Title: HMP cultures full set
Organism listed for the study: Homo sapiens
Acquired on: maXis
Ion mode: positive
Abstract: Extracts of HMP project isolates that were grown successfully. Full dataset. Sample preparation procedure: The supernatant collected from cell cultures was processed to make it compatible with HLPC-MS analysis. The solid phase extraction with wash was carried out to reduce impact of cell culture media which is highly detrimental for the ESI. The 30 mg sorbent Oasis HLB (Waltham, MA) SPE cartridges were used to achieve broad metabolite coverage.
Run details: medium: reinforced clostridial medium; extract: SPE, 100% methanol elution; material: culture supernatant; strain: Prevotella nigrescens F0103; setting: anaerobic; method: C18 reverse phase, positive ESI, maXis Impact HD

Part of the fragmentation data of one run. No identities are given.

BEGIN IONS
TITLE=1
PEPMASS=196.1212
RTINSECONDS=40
84.0779 8
86.0432 5
115.0941 5
120.0796 100
129.0988 5
130.0841 5
139.0926 7
141.1436 5
147.1139 16
169.1407 5
172.0689 10
177.1055 5
189.0657 5
196.1187 13
END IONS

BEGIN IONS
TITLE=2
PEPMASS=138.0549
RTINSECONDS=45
82.0572 61
95.0606 51
96.0670 61
97.0714 41
108.0710 56
109.0794 68
116.9538 100
120.0484 56
121.0733 93
134.8743 27
END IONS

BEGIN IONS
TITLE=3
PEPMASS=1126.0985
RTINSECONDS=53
144.0794 5
146.0598 19
159.0914 5
170.0592 4
188.0708 100
189.0733 10
205.0971 85
206.1010 11
247.9369 3
677.9731 4
789.9997 5
922.0087 42
923.0212 8
END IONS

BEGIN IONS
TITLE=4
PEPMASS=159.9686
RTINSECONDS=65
81.0337 7
87.0249 6
90.9489 6
104.0058 7
106.0664 7
115.9846 7
116.0023 5
118.0671 6
127.0323 6
141.9573 7
143.0155 100
144.0806 45
145.0915 6
146.0563 5
END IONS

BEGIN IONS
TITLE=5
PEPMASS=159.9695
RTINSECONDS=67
106.9926 7
107.9346 6
115.0506 8
117.0724 5
128.9583 5
132.0779 5
135.9430 6
135.9608 6
139.0182 10
143.0152 100
144.0816 11
144.0997 6
152.9909 5
159.9691 7
END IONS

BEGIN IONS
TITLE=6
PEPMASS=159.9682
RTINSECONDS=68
90.9489 7
97.0126 11
97.9911 5
112.0189 5
113.9602 11
124.0996 5
127.0371 5
143.0159 100
143.0596 6
144.0787 5
146.9602 5
147.9769 9
153.9537 13
159.9660 12
END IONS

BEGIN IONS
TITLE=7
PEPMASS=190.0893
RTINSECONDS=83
86.0967 9
101.0415 63
115.9610 8
117.0589 9
123.0675 9
126.9880 8
143.9963 7
144.0766 11
145.0763 6
148.9819 8
173.0640 54
177.0538 21
178.0921 7
190.0912 100
END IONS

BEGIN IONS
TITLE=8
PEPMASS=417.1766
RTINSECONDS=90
125.0694 35
130.0683 22
132.0784 25
142.0598 15
144.0792 42
159.0922 85
211.1250 15
219.1113 58
220.1152 24
256.1458 100
284.1420 73
303.0979 38
320.1214 46
417.1822 85
END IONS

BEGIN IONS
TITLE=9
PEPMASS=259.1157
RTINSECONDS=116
84.0598 6
84.0812 35
85.0821 8
110.0670 9
129.1023 12
136.0951 12
138.9877 7
142.0666 9
175.0371 9
189.0378 10
221.0757 6
240.0940 7
250.0362 7
259.1134 100
END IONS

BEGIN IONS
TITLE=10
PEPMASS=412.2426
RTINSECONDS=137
86.0967 18
127.0862 57
155.0814 100
156.0839 7
183.1500 9
240.1700 15
250.1524 10
268.1667 10
303.1767 5
325.1871 13
383.7325 13
384.2349 6
403.7321 5
412.2438 14
END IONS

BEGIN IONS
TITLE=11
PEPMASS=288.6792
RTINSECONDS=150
86.0950 34
110.0717 100
116.0711 70
121.0855 4
155.0886 4
161.1010 5
166.0700 4
178.1355 25
179.1328 4
223.1562 37
224.1593 4
234.1258 4
251.1497 29
252.1528 4
END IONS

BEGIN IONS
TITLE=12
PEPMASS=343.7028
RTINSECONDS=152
86.0961 16
112.0866 11
120.0800 14
127.0866 8
142.0973 35
156.0949 24
169.1086 17
183.1503 13
185.1646 11
186.1342 11
214.1301 38
229.1546 100
230.1599 9
311.1814 10
END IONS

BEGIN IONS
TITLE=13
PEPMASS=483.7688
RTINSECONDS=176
116.0682 25
132.0835 41
169.1321 44
188.1433 55
197.1286 27
213.0876 38
215.1396 31
235.1093 100
245.1658 30
263.1344 67
296.1958 26
360.1934 71
374.2034 35
409.2062 37
END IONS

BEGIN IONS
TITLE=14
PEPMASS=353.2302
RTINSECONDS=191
86.0950 13
93.0720 15
122.1019 12
178.0957 15
188.0851 14
222.0603 11
229.0505 14
231.1367 11
244.0950 12
257.0953 15
330.1133 10
331.1356 10
340.7082 11
353.2299 100
END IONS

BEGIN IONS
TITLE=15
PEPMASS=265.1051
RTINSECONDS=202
154.9453 5
157.0138 8
190.0707 7
193.0833 4
194.0508 5
195.0985 7
208.0943 7
236.0451 8
242.8113 7
243.9649 12
265.1049 100
END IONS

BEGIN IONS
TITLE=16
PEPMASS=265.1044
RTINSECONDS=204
122.0795 11
152.0667 13
155.9960 8
157.0666 11
163.0679 8
164.1071 9
175.0604 13
191.1012 9
210.1113 27
231.2205 8
233.1313 16
242.1142 11
242.1359 26
265.1056 100
END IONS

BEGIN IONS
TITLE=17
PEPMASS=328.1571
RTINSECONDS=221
74.9289 6
86.0061 16
115.0407 6
122.0772 8
124.0748 6
132.0120 100
168.1033 15
173.0424 8
205.0267 10
208.0930 10
249.1425 8
252.1353 10
272.0933 27
273.0903 8
END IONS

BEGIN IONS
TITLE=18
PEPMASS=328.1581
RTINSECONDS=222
77.0146 14
122.0212 23
132.0127 61
149.1415 17
150.9814 13
153.0704 13
156.0507 16
168.1023 34
175.0971 15
198.0184 15
222.0987 20
240.0291 14
270.9737 17
272.0992 100
END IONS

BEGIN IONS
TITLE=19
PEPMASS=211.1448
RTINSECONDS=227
83.0863 5
86.0946 18
98.0557 3
109.1033 5
110.0496 4
126.9245 6
128.0355 4
154.0669 9
154.0895 6
156.1598 7
165.1338 4
183.1518 14
189.1049 8
211.1460 100
END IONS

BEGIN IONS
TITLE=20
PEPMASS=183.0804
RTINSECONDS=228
83.0912 7
90.9493 10
105.0348 66
136.0778 7
140.1040 11
141.9546 8
143.9920 11
151.0407 8
155.1062 7
156.9771 6
158.9993 9
159.9714 10
177.9848 7
183.0826 100
END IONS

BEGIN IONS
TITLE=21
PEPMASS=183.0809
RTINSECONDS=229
105.0333 48
109.1028 12
114.0930 11
115.0150 15
124.0269 11
139.0838 11
141.9583 20
148.9659 11
154.0769 11
159.9790 14
166.0684 10
169.0061 16
174.9631 10
183.0820 100
END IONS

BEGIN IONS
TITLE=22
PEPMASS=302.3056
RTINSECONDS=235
90.9028 8
130.9835 10
146.9966 9
177.0074 13
199.8467 10
240.9102 10
261.1805 8
263.0251 8
274.8964 11
279.1103 8
285.1118 10
293.0801 7
296.0776 9
302.3078 100
END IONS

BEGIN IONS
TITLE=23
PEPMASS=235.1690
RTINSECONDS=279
74.9282 3
83.0184 4
108.0423 4
147.0747 7
152.9749 3
179.1080 7
229.0458 7
235.1723 100
END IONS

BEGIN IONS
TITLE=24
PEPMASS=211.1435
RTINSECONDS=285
82.0667 5
86.0963 22
98.0579 7
105.0683 4
125.0722 3
126.0719 5
153.9508 3
164.1096 4
167.0177 7
168.0768 4
183.1556 7
184.1244 4
208.0355 5
211.1461 100
END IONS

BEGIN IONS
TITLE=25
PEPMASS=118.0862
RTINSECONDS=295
115.5257 15
118.0872 100
END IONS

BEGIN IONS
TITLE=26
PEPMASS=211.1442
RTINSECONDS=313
84.9593 6
86.0957 27
105.0020 9
126.0729 5
138.1309 12
149.9487 7
154.0789 7
161.9707 7
183.1444 15
211.1415 100
END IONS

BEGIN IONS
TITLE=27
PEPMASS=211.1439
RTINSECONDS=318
83.0767 6
86.0955 14
102.0843 4
114.0956 6
138.1309 3
154.0732 6
165.9467 5
167.0275 5
169.2073 7
177.0077 4
183.1516 10
184.1535 10
211.1463 100
END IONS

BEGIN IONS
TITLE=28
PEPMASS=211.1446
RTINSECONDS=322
83.0828 4
86.0956 11
98.0539 5
127.0951 8
138.1217 5
149.0127 5
154.0712 10
155.1527 6
165.1378 3
183.1511 9
184.0826 6
199.0235 3
209.1278 4
211.1458 100
END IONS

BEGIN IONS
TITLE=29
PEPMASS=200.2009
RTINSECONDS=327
84.0883 5
97.1038 11
134.0255 6
134.9922 5
156.1011 3
159.9484 5
177.0454 3
177.1365 4
182.1189 5
182.1888 5
185.0855 5
187.9645 3
197.0122 6
200.1988 100
END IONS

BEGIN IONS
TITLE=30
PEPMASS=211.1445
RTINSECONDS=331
86.0960 14
98.0581 8
114.0930 18
123.1051 6
125.0689 9
138.1275 9
153.0708 6
154.0833 9
156.9914 9
211.1462 100
END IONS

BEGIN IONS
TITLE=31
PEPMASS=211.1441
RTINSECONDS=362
78.0417 4
86.0950 7
98.0614 4
129.0246 4
153.0611 6
183.1173 4
183.1491 5
187.1544 4
189.0645 4
211.1457 100
END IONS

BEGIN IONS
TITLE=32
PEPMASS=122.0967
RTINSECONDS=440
105.0694 100
END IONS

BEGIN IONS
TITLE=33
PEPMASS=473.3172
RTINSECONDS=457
162.9024 12
173.0385 17
190.9748 12
192.0761 11
249.0677 100
305.1298 62
361.1926 98
362.1939 17
363.1924 11
368.1529 13
417.2586 68
418.2564 14
418.3825 12
471.3268 19
END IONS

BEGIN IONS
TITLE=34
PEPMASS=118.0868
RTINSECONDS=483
76.9350 13
118.0844 100
END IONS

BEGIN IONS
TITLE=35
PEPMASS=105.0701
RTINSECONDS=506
79.0545 11
105.0697 100
END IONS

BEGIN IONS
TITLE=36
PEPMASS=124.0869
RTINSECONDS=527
83.0583 15
106.0736 7
107.0586 4
124.0846 100
END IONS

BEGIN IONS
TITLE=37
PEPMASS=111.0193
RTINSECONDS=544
88.0036 28
88.9999 15
97.0103 100
106.0168 24
107.0123 39
109.0176 8
END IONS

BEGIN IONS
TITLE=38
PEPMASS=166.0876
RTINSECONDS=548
109.0747 4
118.0564 4
120.0821 100
121.0637 4
121.0815 12
124.0879 25
131.0405 9
146.9775 7
148.0880 6
149.0596 6
END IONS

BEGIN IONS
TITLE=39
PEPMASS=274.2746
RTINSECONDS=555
132.0984 11
148.0208 11
152.0832 10
208.9066 9
232.1313 9
255.0189 10
256.2683 16
274.2773 100
END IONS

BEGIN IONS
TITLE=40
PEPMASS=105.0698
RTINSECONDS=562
104.0555 13
104.1061 20
105.0475 5
105.0683 100
END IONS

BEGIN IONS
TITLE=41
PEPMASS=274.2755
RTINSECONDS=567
88.0711 8
104.0946 8
107.9668 29
115.9555 6
151.9785 11
152.0708 8
177.1283 12
254.2693 8
274.2765 100
END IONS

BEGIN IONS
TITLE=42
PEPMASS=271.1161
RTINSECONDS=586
82.9424 7
106.0915 11
156.0950 6
165.0103 8
204.0245 8
204.0584 8
205.0500 8
225.0353 7
230.1409 15
231.1244 6
255.1778 6
256.2462 7
269.2636 6
271.1145 100
END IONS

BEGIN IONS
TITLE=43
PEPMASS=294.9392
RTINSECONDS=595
90.9751 100
97.1016 9
120.0690 11
162.0118 8
163.0756 9
172.0014 11
196.1553 8
226.9480 26
233.1290 13
234.1875 7
249.9812 5
254.3021 12
267.0970 11
END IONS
